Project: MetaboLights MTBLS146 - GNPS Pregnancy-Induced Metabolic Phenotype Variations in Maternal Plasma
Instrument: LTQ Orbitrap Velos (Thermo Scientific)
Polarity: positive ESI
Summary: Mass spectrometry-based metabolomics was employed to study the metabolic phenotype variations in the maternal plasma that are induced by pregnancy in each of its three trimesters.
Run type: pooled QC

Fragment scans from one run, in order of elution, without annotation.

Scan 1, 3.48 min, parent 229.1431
211.7568  3; 211.0986  100; 193.1150  11; 147.0568  38; 142.1119  27; 141.1042  4; 129.0790  33; 111.0535  6; 88.0969  5; 83.0721  4; 70.0895  6

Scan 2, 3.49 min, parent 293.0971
275.0571  5; 249.0557  3; 247.1375  73; 134.1115  3; 132.1550  100

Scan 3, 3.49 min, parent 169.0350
152.0730  35; 151.0754  17; 142.0504  4; 141.0543  100; 137.1579  5; 127.1075  7; 126.0450  7; 125.1275  5; 109.0570  4

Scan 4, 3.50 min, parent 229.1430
211.1458  100; 193.1337  12; 170.1060  3; 147.0645  36; 142.1230  29; 141.0349  5; 129.0903  35; 111.0911  6; 88.1049  4; 70.0980  5

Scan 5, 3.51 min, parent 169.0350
152.0218  41; 151.0709  19; 142.0582  4; 141.0251  100; 137.1407  3; 127.1646  7; 126.0812  10; 125.0733  6; 123.1315  9; 111.1204  6

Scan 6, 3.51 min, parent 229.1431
211.1602  100; 193.1349  11; 170.1106  3; 147.0794  38; 142.1332  27; 141.1389  4; 129.0784  31; 111.0975  5; 70.0639  6

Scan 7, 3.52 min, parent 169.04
151.9891  34; 151.0843  20; 142.0181  4; 141.0557  100; 137.0497  5; 127.0518  7; 126.0319  9; 125.0866  5; 123.1264  8; 111.1287  3

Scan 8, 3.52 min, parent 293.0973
275.1558  5; 247.1619  75; 134.1268  3; 132.1456  100

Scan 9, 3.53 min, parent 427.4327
413.4322  9; 396.1053  29; 395.4114  87; 357.4198  10; 339.6812  100

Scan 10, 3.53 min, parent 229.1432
211.1382  100; 193.0723  11; 170.0925  4; 147.0598  36; 142.1027  35; 141.0951  5; 129.0894  30; 124.1104  3; 111.0918  5; 88.1112  5; 70.0809  6

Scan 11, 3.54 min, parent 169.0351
152.0498  34; 151.0901  16; 141.9914  4; 141.0723  100; 127.1691  5; 126.1549  10; 123.1142  7

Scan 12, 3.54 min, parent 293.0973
275.0793  6; 247.0862  74; 202.9477  4; 134.0689  3; 132.1130  100; 114.1049  3

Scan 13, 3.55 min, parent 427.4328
414.3126  4; 413.4236  40; 396.1950  100; 394.6507  48; 340.1861  94

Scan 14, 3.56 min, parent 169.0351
152.0270  36; 151.0816  15; 142.0346  4; 141.0431  100; 136.9582  4; 127.1369  7; 126.0267  9; 125.0716  5; 123.0935  6; 109.1020  4

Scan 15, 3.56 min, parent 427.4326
413.4355  12; 396.1143  31; 395.3987  88; 339.7211  100; 338.7398  4

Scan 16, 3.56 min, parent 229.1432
211.8281  4; 211.0840  100; 193.0716  12; 170.1066  3; 147.0164  38; 142.0809  40; 141.0936  4; 129.0536  35; 124.1346  3; 111.0680  6; 88.0898  4; 83.0737  3; 70.0431  8

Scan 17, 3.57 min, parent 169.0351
152.0472  40; 151.0916  18; 142.1116  4; 141.0414  100; 137.0230  4; 127.0341  5; 126.1312  8; 125.0921  6; 123.1443  6

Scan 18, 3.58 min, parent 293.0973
275.0416  6; 249.0445  3; 247.1156  79; 202.9626  4; 134.0871  3; 132.1288  100

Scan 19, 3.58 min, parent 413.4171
396.1344  6; 395.2545  9; 381.2455  7; 370.1730  10; 369.0681  6; 367.1993  5; 353.1754  12; 340.3285  5; 315.2422  3; 302.2042  12; 301.2111  100; 283.1746  4; 225.0840  3; 188.9992  8; 171.0391  5

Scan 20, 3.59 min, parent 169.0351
152.0035  39; 151.0643  12; 142.1282  3; 141.0355  100; 137.1052  3; 127.0286  6; 126.0406  10; 125.0336  5; 123.1632  4

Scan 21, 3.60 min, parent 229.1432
211.1271  100; 200.9890  3; 193.0980  12; 170.0845  4; 147.0565  40; 142.1073  36; 141.1039  4; 129.0954  32; 124.0915  3; 111.0846  6; 83.1092  4; 70.0580  6

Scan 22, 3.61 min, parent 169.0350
152.0359  41; 151.0956  13; 142.0541  4; 141.0556  100; 137.0937  4; 127.0706  5; 126.0616  9; 125.1363  4; 123.1190  5; 109.1018  3

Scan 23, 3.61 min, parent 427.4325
413.4481  9; 395.7874  100; 394.9069  19; 339.7218  98

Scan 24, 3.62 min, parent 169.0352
151.9998  37; 151.0578  13; 141.0132  100; 136.9803  5; 127.0149  4; 126.0256  9; 125.0990  4

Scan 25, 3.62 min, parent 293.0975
275.0630  7; 249.1004  4; 247.0783  77; 202.9875  4; 134.1286  3; 132.1434  100; 114.1458  3

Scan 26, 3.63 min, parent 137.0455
120.0772  6; 118.9717  100; 109.0920  46; 106.9849  4; 95.0889  20; 93.0455  13; 91.0055  9; 81.0632  11

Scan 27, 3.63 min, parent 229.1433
211.1434  100; 193.1084  12; 170.1512  3; 147.0725  40; 142.1466  35; 141.0975  4; 129.1064  32; 124.1455  3; 88.1245  5

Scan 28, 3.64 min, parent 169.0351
152.0296  39; 151.0414  13; 142.1179  5; 141.0545  100; 126.0977  8; 125.1111  4; 123.0881  5

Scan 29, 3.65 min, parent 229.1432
211.0883  100; 193.0605  10; 170.1148  3; 147.0229  38; 142.0844  37; 141.0596  5; 129.0440  31; 124.0470  4; 111.0701  6; 88.1120  5; 70.0644  8

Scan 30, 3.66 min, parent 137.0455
120.0502  6; 118.9567  100; 110.1182  4; 109.1467  51; 93.1062  16; 92.0097  3; 91.0361  14; 81.0572  12

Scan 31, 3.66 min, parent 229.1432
211.1105  100; 193.1137  13; 170.1004  3; 147.0727  41; 142.0786  34; 141.0779  4; 129.0514  34; 111.0618  6; 88.0931  5; 83.1122  4

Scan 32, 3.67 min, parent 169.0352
152.0263  37; 151.0613  10; 142.0663  3; 141.0548  100; 127.0613  4; 126.1121  7; 125.0679  3

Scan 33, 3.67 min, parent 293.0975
275.0869  9; 249.0529  3; 247.1421  83; 202.9856  6; 134.1655  3; 132.1443  100

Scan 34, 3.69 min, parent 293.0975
275.1310  9; 249.0434  4; 247.0837  84; 202.9680  6; 134.1169  3; 132.1393  100

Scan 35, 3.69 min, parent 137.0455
120.1041  3; 119.0193  100; 91.0631  11

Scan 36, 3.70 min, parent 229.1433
211.0983  100; 193.0840  11; 170.0723  4; 147.0373  39; 142.1042  37; 141.1108  5; 129.0628  32; 124.1379  3; 111.0739  6; 88.0974  5; 83.1168  4

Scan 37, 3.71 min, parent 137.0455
120.1557  6; 119.0387  100; 109.1390  50; 95.1321  24; 91.0388  10; 69.0855  3

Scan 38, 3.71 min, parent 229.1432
211.1254  100; 193.1125  13; 170.1102  4; 147.0465  38; 142.1063  36; 141.1110  4; 129.0783  31; 111.0801  5; 88.1143  4; 70.1003  7

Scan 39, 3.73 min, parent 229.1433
211.1015  100; 193.1075  13; 170.0635  4; 147.0715  40; 142.1011  39; 141.0891  4; 129.0545  32; 124.1212  3; 111.0597  6; 88.0889  5; 83.0769  4; 70.0700  7

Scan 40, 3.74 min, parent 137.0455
120.1038  7; 118.9946  100; 109.0960  50; 93.0900  16; 91.0978  12; 81.1046  11
